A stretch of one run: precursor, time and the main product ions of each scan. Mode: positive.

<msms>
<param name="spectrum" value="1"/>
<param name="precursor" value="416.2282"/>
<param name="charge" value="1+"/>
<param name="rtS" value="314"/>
<mz_array>71.0010 72.9560 85.0621 91.0260 99.0271 111.0940 119.0510 123.0910 129.1101 161.9430 202.0210 215.7710 216.1111 345.0350 345.8680 346.3600</mz_array>
<intensity_array>74 61 45 66 53 43 101 355 76 46 496 53 1000 84 118 49</intensity_array>
</msms>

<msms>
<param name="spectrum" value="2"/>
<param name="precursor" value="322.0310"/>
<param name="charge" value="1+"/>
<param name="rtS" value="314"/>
<mz_array>57.9050 81.0460 84.0820 89.0781 90.9010 99.0340 100.9491 102.1251 123.1151 140.1650 142.8650 145.0561 159.0941 164.0181 168.7891 175.9630 180.9420 184.1200 193.1360 201.9750 216.1750 225.8070 228.0510 231.7611 234.1361 240.1030 244.0911 245.1511 246.1291 260.0691 275.9630 280.0280 281.1830 294.1081 302.2460 303.9620</mz_array>
<intensity_array>129 174 299 69 251 253 176 673 560 128 130 314 190 1000 100 103 106 67 190 381 73 157 138 161 132 69 127 70 260 195 113 71 81 107 104 175</intensity_array>
</msms>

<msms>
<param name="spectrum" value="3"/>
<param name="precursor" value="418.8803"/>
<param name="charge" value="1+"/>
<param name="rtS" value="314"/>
<mz_array>56.9661 71.0630 72.9430 81.0490 85.0540 90.8990 98.9901 149.0220 189.0120 204.0270 208.9250 214.8540 217.1581 218.9420 220.8971 224.9560 239.0390 243.0371 248.8211 282.8040 283.1340 285.1980 313.0291 313.8720 335.7820 336.9510 340.7790 346.8110 349.3100 350.7730 351.1830 361.0791 368.7650 369.4181 390.7961 400.9120</mz_array>
<intensity_array>312 879 78 89 425 681 54 1000 85 54 55 173 58 54 169 122 129 107 59 363 129 87 99 66 146 98 58 92 54 391 440 73 59 68 81 164</intensity_array>
</msms>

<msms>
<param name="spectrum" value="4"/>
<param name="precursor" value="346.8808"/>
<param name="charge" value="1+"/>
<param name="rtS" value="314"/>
<mz_array>80.9420 82.8710 90.9420 102.0710 123.9601 142.9800 189.0540 202.0481 203.9390 206.0450 207.1691 210.8551 220.7510 224.0980 246.1361 246.9890 279.0650 290.9330 300.9471 318.9341</mz_array>
<intensity_array>313 46 220 196 151 126 55 69 59 73 56 64 47 1000 98 189 47 153 74 71</intensity_array>
</msms>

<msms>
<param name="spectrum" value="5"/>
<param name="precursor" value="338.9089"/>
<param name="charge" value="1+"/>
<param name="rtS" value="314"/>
<mz_array>56.9010 80.9570 82.8710 90.9290 94.8650 100.9830 135.0630 142.0100 142.9940 162.9980 172.9450 183.9391 186.9441 188.9470 202.1050 202.9780 216.1580 220.7981 221.2241 230.1601 239.0541 242.8450 243.2331 244.9650 252.9470 270.9190 279.1151 289.1141 292.8751 294.1071 297.0221 297.9020 303.0921 310.8670 312.7930 320.9331</mz_array>
<intensity_array>60 77 48 156 52 50 125 58 130 96 71 52 55 54 144 208 52 174 47 60 211 305 49 67 134 1000 54 103 77 44 85 45 76 93 54 95</intensity_array>
</msms>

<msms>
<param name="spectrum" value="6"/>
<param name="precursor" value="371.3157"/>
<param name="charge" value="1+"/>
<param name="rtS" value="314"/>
<mz_array>54.9710 70.9710 73.0370 75.0001 91.0900 93.0740 101.1001 102.0231 110.9731 111.9980 113.0090 123.0801 128.9740 130.0100 146.9141 148.0480 148.9711 151.1490 152.9480 168.9180 187.0601 249.9430 268.7130 269.1251 270.9580 272.9101 284.9470 286.2230 287.0821 300.8860 302.1851 302.9931 323.3360 327.0001 355.1000 356.9540</mz_array>
<intensity_array>49 78 491 138 746 130 161 162 156 122 59 49 295 222 94 83 58 51 78 89 87 226 86 58 142 88 245 81 1000 75 129 96 49 77 296 232</intensity_array>
</msms>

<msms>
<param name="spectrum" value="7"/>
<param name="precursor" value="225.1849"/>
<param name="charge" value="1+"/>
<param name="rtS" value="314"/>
<mz_array>54.9441 69.0510 79.0551 81.0581 94.9850 105.0191 146.9730 197.0500</mz_array>
<intensity_array>1000 54 105 371 44 437 60 174</intensity_array>
</msms>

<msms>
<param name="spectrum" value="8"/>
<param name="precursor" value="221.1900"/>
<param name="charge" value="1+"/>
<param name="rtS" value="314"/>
<mz_array>58.0041 73.0561 91.0620 95.0770 102.0920 123.0740 203.0700 204.0500</mz_array>
<intensity_array>87 883 1000 49 59 42 40 88</intensity_array>
</msms>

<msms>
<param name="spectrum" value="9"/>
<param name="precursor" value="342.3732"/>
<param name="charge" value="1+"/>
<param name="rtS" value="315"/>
<mz_array>56.0080 56.8910 68.9800 73.0140 74.0141 85.0600 89.0490 91.0310 92.0840 92.9761 96.1250 99.0080 100.0790 110.1110 111.0261 123.0650 136.8810 138.9900 148.9280 161.1170 172.1420 179.1341 189.9890 194.2430 200.9991 226.2171 230.0271 242.2460 244.2851 272.2500 300.0470 305.2650 324.2270</mz_array>
<intensity_array>103 448 79 244 69 127 42 251 57 47 73 1000 580 66 85 74 124 50 59 44 60 106 95 47 125 159 51 63 41 52 214 44 53</intensity_array>
</msms>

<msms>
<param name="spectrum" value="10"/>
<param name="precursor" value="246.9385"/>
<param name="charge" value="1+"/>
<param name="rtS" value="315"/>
<mz_array>57.0351 58.8960 86.8790 88.1210 94.0090 100.0821 100.9370 102.0460 106.0631 109.1230 118.9830 125.0590 129.0580 131.0580 136.0070 142.0420 144.8960 146.9581 163.9090 166.9350 168.0570 168.9870 174.0251 174.9221 191.8040 202.0700 203.9990 211.9830 220.1721 220.8100 222.0110 222.9360 223.9880 225.0071 225.9980 230.0621</mz_array>
<intensity_array>44 48 65 78 56 115 196 64 87 83 93 91 43 83 87 136 89 75 73 44 79 46 43 146 63 89 795 45 124 65 465 76 175 1000 47 580</intensity_array>
</msms>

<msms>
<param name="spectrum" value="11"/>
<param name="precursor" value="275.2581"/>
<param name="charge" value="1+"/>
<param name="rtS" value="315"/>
<mz_array>44.9010 56.8980 57.9370 64.9140 69.0171 81.0460 84.0891 85.0961 90.9880 98.9171 99.9040 101.1180 104.9921 107.1300 108.9971 109.9470 123.0601 133.0900 136.8620 145.0570 147.0610 149.1920 173.1730 175.1850 177.1281 199.0621 202.9740 205.2351 219.2771 221.0451 233.2311 234.2321 246.7970 247.1650 251.9341 257.0701</mz_array>
<intensity_array>247 573 651 417 438 688 266 431 423 245 327 260 476 432 425 287 592 458 271 263 354 593 256 343 477 371 933 256 275 251 246 284 1000 350 300 729</intensity_array>
</msms>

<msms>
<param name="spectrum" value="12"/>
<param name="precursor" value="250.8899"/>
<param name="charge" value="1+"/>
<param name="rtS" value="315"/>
<mz_array>56.9351 58.9330 85.0091 99.0030 102.0410 109.0170 120.0290 121.1610 145.1190 148.9321 153.0290 176.9890 195.1770 222.8770 227.9510 232.9480 233.2850</mz_array>
<intensity_array>165 1000 49 469 40 42 98 61 47 346 117 57 51 86 91 78 84</intensity_array>
</msms>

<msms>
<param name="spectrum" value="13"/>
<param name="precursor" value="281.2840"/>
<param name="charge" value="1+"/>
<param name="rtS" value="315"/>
<mz_array>54.9160 57.0191 58.9140 69.0031 71.0300 73.0101 81.0050 83.0750 87.0510 89.0150 91.0590 94.9030 97.0611 101.0410 111.0180 123.0750 124.8950 127.1260 133.0111 136.9990 141.8991 147.0770 148.9791 149.9190 151.0920 164.9860 167.1810 174.8931 217.1651 223.0400 225.0120 253.2340 262.8520 264.9140 266.9810 269.1230</mz_array>
<intensity_array>122 468 147 230 74 788 190 261 76 113 638 111 156 90 149 235 65 182 142 150 68 91 341 156 479 124 68 317 74 114 113 74 79 638 1000 151</intensity_array>
</msms>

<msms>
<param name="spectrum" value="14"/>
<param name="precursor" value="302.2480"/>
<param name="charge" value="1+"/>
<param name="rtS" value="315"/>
<mz_array>56.9590 57.9400 61.9320 81.0340 99.0061 102.0751 123.1460 128.1581 144.9290 162.0681 162.9740 202.0610 213.1410 229.8831</mz_array>
<intensity_array>65 49 69 104 635 1000 377 50 45 102 41 365 100 41</intensity_array>
</msms>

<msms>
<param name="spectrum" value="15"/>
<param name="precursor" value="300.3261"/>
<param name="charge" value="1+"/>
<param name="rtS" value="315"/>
<mz_array>56.9701 57.9101 62.0561 66.9670 81.0491 84.1100 85.0350 86.1200 95.0001 99.0400 112.1060 115.0611 123.1111 140.1261 142.9790 145.0040 159.0430 162.0160 164.0071 164.9730 176.0600 184.0330 193.0701 202.1240 216.1570 227.0980 230.1660 245.1461 250.1830 282.0920</mz_array>
<intensity_array>220 95 68 48 251 152 156 935 49 119 47 141 1000 58 607 116 282 60 78 54 54 66 319 573 680 60 45 124 159 153</intensity_array>
</msms>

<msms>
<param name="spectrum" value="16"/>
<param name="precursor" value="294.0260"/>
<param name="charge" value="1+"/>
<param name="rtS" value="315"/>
<mz_array>56.9611 57.9581 81.0110 100.9790 102.0711 114.9580 123.0410 145.1130 153.0561 157.0681 160.9890 164.0571 171.1340 202.0331 203.1650 218.0280 238.1461</mz_array>
<intensity_array>105 61 122 190 154 46 73 48 45 142 123 1000 107 89 46 47 90</intensity_array>
</msms>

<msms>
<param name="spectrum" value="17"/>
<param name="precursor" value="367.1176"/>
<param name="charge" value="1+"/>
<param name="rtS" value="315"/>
<mz_array>90.9691 226.0660 244.0480 262.0970 298.8870</mz_array>
<intensity_array>83 435 1000 62 88</intensity_array>
</msms>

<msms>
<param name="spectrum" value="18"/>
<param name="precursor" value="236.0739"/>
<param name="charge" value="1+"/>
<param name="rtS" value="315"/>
<mz_array>44.9690 56.9911 57.9520 58.9630 76.9450 84.9380 86.0481 86.9011 95.0290 102.0890 105.0781 107.0530 109.1281 114.9201 122.9580 137.1661 141.0520 148.0331 159.0790 179.0060 180.0950 194.9281 203.9490 207.9840 212.8770 218.1321 219.0670</mz_array>
<intensity_array>65 768 270 164 76 145 107 51 471 268 72 47 92 44 71 57 609 68 139 328 862 62 126 44 77 115 1000</intensity_array>
</msms>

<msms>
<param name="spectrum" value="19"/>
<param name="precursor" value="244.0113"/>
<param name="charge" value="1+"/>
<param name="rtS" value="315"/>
<mz_array>55.0141 56.9571 62.0850 66.9550 72.9820 82.0121 83.0711 84.0031 84.9640 87.0630 102.0930 103.0780 104.1071 111.9570 123.1290 124.1330 142.9730 143.9310 145.0150 159.9411 161.9050 164.0011 165.1520 193.1411 202.0511 203.0491 216.0350 226.0670</mz_array>
<intensity_array>530 218 153 74 129 41 883 117 964 113 1000 415 72 46 432 134 59 277 86 82 49 503 65 69 251 202 109 341</intensity_array>
</msms>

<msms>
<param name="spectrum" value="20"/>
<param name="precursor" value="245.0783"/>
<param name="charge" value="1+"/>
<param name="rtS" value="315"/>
<mz_array>54.9410 56.9530 84.0061 84.9280 98.9350 102.0360 126.0801 145.0331 166.0180 201.9660 204.0851 222.0470 227.0851</mz_array>
<intensity_array>63 44 120 53 63 45 58 105 49 61 1000 873 47</intensity_array>
</msms>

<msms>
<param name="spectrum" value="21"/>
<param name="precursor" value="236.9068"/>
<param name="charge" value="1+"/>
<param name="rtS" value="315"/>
<mz_array>54.9880 57.0640 58.0100 58.9860 68.9770 81.0110 83.0460 87.0510 90.9700 93.0340 94.9910 96.9920 101.0561 105.0190 109.0870 111.0400 118.0510 120.9430 123.1320 131.1310 133.0280 135.0910 140.9340 145.1760 148.9580 153.1510 159.0170 161.1741 163.1750 169.0290 169.8501 180.9180 191.1590 209.1160 219.0331 219.9850</mz_array>
<intensity_array>236 342 146 545 308 179 206 124 1000 351 347 133 126 262 186 204 168 322 154 131 151 393 140 120 344 258 208 187 241 166 126 224 302 168 270 146</intensity_array>
</msms>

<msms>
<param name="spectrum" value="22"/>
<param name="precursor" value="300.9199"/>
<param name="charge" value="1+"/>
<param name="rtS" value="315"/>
<mz_array>56.9171 58.0010 66.9720 81.0211 82.9320 84.0750 84.9610 86.0170 86.9410 90.9390 98.9560 102.1090 114.9131 124.1120 125.9970 140.1330 143.0271 144.9700 158.9310 171.0620 183.9781 193.1461 202.0840 203.0940 214.9880 216.0990 217.1960 232.7740 233.1620 241.9480 243.0971 245.0820 257.1911 259.9650 272.8371 283.1220</mz_array>
<intensity_array>272 289 124 333 136 227 267 328 171 208 232 780 282 498 144 199 616 125 175 464 125 278 750 413 166 1000 432 430 211 791 213 247 120 176 248 311</intensity_array>
</msms>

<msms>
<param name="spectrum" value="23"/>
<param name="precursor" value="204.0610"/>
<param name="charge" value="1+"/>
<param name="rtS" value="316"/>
<mz_array>54.9141 81.0120 86.0780 87.9691 98.9730 100.1091 107.0700 119.0290 123.0971 124.1260 145.9180 148.0880 148.9430 150.0110 168.0110 174.0450 177.8720 182.9550 185.9110 188.1360 200.8381</mz_array>
<intensity_array>543 49 236 134 44 1000 48 55 64 82 64 217 44 204 319 105 75 288 71 78 50</intensity_array>
</msms>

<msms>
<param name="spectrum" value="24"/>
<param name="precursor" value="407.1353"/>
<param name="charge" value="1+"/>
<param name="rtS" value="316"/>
<mz_array>80.9641 90.8770 102.0780 123.0940 124.1201 135.0700 143.0570 166.1951 184.2140 202.1651 215.7631 233.2820 235.2220 245.8491 256.0450 270.9590 284.2740 284.8551 285.2490 299.2050 310.9280 328.1740 329.2710 334.6830 337.1991 338.9890 346.1450 347.3281 347.8141 348.9021 356.6720 357.1660 360.9840 385.3371 386.4230 407.1400</mz_array>
<intensity_array>50 49 451 87 53 51 82 63 48 123 100 36 39 41 159 70 145 87 69 45 38 49 39 96 67 104 39 54 38 39 118 172 67 44 48 1000</intensity_array>
</msms>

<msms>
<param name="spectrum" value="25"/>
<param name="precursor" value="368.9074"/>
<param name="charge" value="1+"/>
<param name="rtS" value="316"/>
<mz_array>91.0270 148.9830 167.0070 224.9590 281.0670 282.9101 299.0950 300.7750 327.0970</mz_array>
<intensity_array>140 764 871 79 188 52 1000 122 294</intensity_array>
</msms>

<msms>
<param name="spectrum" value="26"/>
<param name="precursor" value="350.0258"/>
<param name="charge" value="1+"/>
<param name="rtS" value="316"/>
<mz_array>57.9260 81.1130 91.0330 96.0731 99.0160 100.1271 117.0011 123.0940 143.1541 144.9760 147.0870 148.0331 158.9490 164.1100 175.9521 182.9521 183.9481 193.0831 202.0030 209.0791 216.0130 221.8831 226.7670 227.2281 228.9690 233.9550 241.7630 242.1550 245.2961 247.1430 250.1290 259.8350 284.0580 303.8511 324.1620 350.0211</mz_array>
<intensity_array>173 170 155 85 309 215 228 605 1000 262 229 174 391 825 137 135 223 136 896 211 682 113 263 162 222 95 437 341 121 250 341 107 99 89 160 802</intensity_array>
</msms>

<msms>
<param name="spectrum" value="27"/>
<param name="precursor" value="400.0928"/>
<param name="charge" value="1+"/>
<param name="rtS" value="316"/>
<mz_array>55.0270 56.9370 71.0901 80.9650 83.0650 85.1070 87.9560 98.8950 101.0530 111.0271 128.9460 130.1601 143.0480 147.1351 164.0190 183.0640 184.2301 190.8620 199.1471 200.0691 202.0310 214.1740 215.0710 219.2240 240.9421 243.7941 258.8500 300.1461 328.2280 335.2060 346.0110 349.7421 352.3061 374.9651 382.0630 383.0861</mz_array>
<intensity_array>149 428 167 49 172 61 168 93 271 233 190 68 72 55 88 60 79 53 235 197 55 92 290 50 281 58 1000 74 154 70 98 261 52 58 51 62</intensity_array>
</msms>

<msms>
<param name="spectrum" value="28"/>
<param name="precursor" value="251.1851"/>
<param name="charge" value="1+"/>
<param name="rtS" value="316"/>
<mz_array>44.9200 56.9740 59.0720 60.0490 84.9990 87.1051 95.0500 96.1190 98.9570 101.1150 105.0621 120.1170 123.1201 140.0260 148.9850 149.8550 154.0931 163.0471 165.1600 169.9610 178.9360 179.8530 182.9941 193.0080 196.0570 197.9671 200.8400 201.2110 208.1721 210.9720 224.1261 224.9551 228.9080 234.1020 235.1270 246.9410</mz_array>
<intensity_array>88 305 1000 316 140 97 68 75 111 211 74 204 73 106 176 123 141 100 103 140 70 190 81 165 703 95 160 171 107 281 109 111 719 184 744 95</intensity_array>
</msms>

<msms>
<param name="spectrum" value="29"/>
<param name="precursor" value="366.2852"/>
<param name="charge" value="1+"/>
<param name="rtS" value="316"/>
<mz_array>56.9720 74.1051 88.1000 90.9420 99.0870 101.1000 114.9140 122.9531 135.1371 142.0220 142.9560 157.0330 161.9331 164.0981 170.9080 174.0801 195.8361 198.8770 202.2261 206.1080 206.8500 213.1761 224.9501 236.8660 243.7500 248.2960 257.2310 284.3370 298.0341 306.3531 312.2941 315.7010 325.0161 337.7170 338.0721 349.3701</mz_array>
<intensity_array>391 68 340 77 58 1000 94 78 84 160 95 86 94 156 100 119 60 77 109 106 83 160 123 65 60 59 63 243 94 101 74 63 105 196 203 86</intensity_array>
</msms>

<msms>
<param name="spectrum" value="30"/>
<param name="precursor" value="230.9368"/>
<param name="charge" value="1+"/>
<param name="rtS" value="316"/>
<mz_array>55.0040 57.0240 64.8901 68.9870 81.0860 82.9361 84.9430 88.0410 95.0720 97.0500 101.0810 103.0900 104.9860 109.1050 114.9960 120.9720 125.0520 128.9140 141.8761 147.0730 148.9790 157.0950 159.1190 171.0121 173.1400 174.9390 183.0230 185.0081 186.1330 188.8060 193.1140 203.0421 205.0710 212.7890 213.2380 220.9430</mz_array>
<intensity_array>336 307 238 353 189 272 955 276 364 327 249 239 171 341 231 468 170 169 280 472 239 341 421 228 198 1000 150 521 273 319 223 486 170 618 642 171</intensity_array>
</msms>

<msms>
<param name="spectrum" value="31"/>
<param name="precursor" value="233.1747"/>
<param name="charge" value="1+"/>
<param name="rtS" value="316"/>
<mz_array>54.9380 56.9340 58.9870 68.9070 83.0780 84.9081 89.0451 96.9960 99.0580 100.0990 104.9481 109.0121 119.1611 121.0470 123.0990 133.0531 135.1680 144.9920 149.0030 150.9170 157.0470 158.8890 161.9090 162.9020 172.8400 174.9680 177.0151 186.8200 188.8021 190.9011 204.1110 204.9790 207.1510 209.0571 215.0621 231.1010</mz_array>
<intensity_array>168 802 492 492 188 814 237 396 244 141 373 158 157 202 147 169 153 361 440 358 211 360 174 342 132 316 494 134 210 158 233 899 163 143 1000 163</intensity_array>
</msms>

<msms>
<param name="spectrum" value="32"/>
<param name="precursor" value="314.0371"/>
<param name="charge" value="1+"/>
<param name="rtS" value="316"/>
<mz_array>54.9680 56.9710 81.0490 91.0831 148.9151 150.0000 225.0851 225.9870</mz_array>
<intensity_array>300 47 228 1000 411 265 354 74</intensity_array>
</msms>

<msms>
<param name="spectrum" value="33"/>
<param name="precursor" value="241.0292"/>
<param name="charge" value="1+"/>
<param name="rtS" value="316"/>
<mz_array>54.9340 57.0520 58.9541 66.9320 69.0100 71.0600 81.0720 83.0220 85.0170 91.0431 92.9810 95.0681 97.0810 99.9871 105.0210 111.0761 114.0210 118.9141 123.0850 124.9810 141.1330 142.0890 152.9270 156.9570 158.8890 168.9280 170.8851 181.1160 186.9701 197.0450 198.0030 199.1310 212.8780 216.9980 223.0020 230.8940</mz_array>
<intensity_array>623 1000 132 173 730 300 266 414 290 493 173 424 544 158 490 174 211 128 264 374 124 173 121 134 171 141 130 264 136 419 157 313 347 185 542 117</intensity_array>
</msms>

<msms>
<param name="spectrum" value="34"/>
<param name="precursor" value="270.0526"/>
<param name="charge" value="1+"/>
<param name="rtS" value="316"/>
<mz_array>56.9780 57.9270 68.9411 71.0670 81.0600 82.9770 83.9441 88.0800 89.1121 91.1250 98.9960 100.0830 109.1061 110.9320 112.1140 114.0100 133.1291 135.0850 147.1061 148.0630 158.0980 163.9561 168.1300 171.8521 173.1750 181.8111 193.8760 209.7810 211.0180 218.0731 218.9510 223.9490 230.0960 235.1230 251.7300 252.9170</mz_array>
<intensity_array>360 50 57 200 81 196 43 166 133 59 1000 318 78 57 52 45 54 43 44 49 447 601 45 43 85 48 47 53 64 50 52 120 49 62 60 60</intensity_array>
</msms>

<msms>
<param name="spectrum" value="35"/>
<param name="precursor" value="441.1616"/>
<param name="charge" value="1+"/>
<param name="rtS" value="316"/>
<mz_array>99.0721 102.0670 123.1040 139.9960 158.9970 168.8490 183.9751 300.9760 301.3400 315.2471 341.3550 352.1250</mz_array>
<intensity_array>1000 272 49 108 49 127 122 43 40 54 84 266</intensity_array>
</msms>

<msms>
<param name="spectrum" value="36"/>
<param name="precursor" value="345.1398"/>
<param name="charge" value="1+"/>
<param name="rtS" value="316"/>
<mz_array>81.0290 99.0430 102.0751 128.1080 144.9991 184.0870 189.1830 204.0510 204.9860 206.1190 222.0510 223.0181 246.1340 328.1091</mz_array>
<intensity_array>69 69 1000 46 165 52 84 74 102 150 225 247 793 44</intensity_array>
</msms>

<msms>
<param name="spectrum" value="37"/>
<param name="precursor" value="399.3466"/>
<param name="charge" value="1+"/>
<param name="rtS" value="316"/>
<mz_array>55.0151 57.0750 57.9850 71.0261 71.9530 83.0420 84.1130 86.0070 87.9460 101.0931 101.9820 110.8891 112.0201 124.1570 124.9090 129.1241 129.8320 130.1590 132.0700 143.0501 147.0480 158.9231 166.9030 183.1360 199.0400 200.1770 214.9410 215.7900 240.7290 241.0510 258.8800 273.9960 276.9940 299.8890 301.1241 350.0341</mz_array>
<intensity_array>104 334 82 370 182 129 70 108 209 144 201 189 225 89 95 325 134 76 72 150 97 91 177 112 302 117 329 161 124 191 1000 67 126 68 79 86</intensity_array>
</msms>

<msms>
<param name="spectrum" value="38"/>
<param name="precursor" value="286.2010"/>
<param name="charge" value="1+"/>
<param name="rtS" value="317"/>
<mz_array>57.0070 68.9460 70.0210 70.9791 81.0910 82.9781 84.0820 84.9890 86.0220 89.0700 99.0251 100.8501 102.9580 109.0770 111.0430 112.1240 123.0921 139.0230 142.0111 142.9530 144.0020 144.9570 150.9920 152.9031 157.0850 163.0291 201.9751 204.0561 218.8480 222.2710 226.8740 233.0061 233.8770 244.1230 268.2930 269.9560</mz_array>
<intensity_array>1000 196 114 228 461 198 227 401 744 126 203 121 141 133 184 141 378 171 257 212 126 149 174 340 148 369 202 117 146 187 126 148 137 343 128 257</intensity_array>
</msms>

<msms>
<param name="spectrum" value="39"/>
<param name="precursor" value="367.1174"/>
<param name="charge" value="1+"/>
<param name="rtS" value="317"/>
<mz_array>57.0060 58.9900 84.9860 86.8960 101.0571 135.1441 158.9620 163.9881 184.0821 226.0110 227.0010 244.0280 244.8500 245.1531 249.9721 262.9110</mz_array>
<intensity_array>88 162 313 116 1000 48 64 85 95 230 280 314 263 152 51 69</intensity_array>
</msms>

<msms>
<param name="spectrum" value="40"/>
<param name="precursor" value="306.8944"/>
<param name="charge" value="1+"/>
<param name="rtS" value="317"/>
<mz_array>56.9350 81.0091 91.0030 95.0061 99.0260 102.0220 109.0291 119.0641 123.0590 142.9981 148.9800 158.8941 162.0210 170.9400 182.8740 184.1351 187.0020 228.1390 238.9441 248.8420 251.1970 256.8460 278.7771 288.7410</mz_array>
<intensity_array>46 91 591 104 112 85 46 77 76 51 88 52 47 1000 63 47 42 41 67 68 51 49 93 60</intensity_array>
</msms>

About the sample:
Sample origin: Homo sapiens
Acquired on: Orbitrap Eclipse
Preparation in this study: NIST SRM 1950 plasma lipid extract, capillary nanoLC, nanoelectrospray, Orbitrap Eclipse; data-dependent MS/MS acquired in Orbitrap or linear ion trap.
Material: plasma (NIST SRM 1950 reference material)
Method: MS/MS in quadrupole linear ion trap
Title: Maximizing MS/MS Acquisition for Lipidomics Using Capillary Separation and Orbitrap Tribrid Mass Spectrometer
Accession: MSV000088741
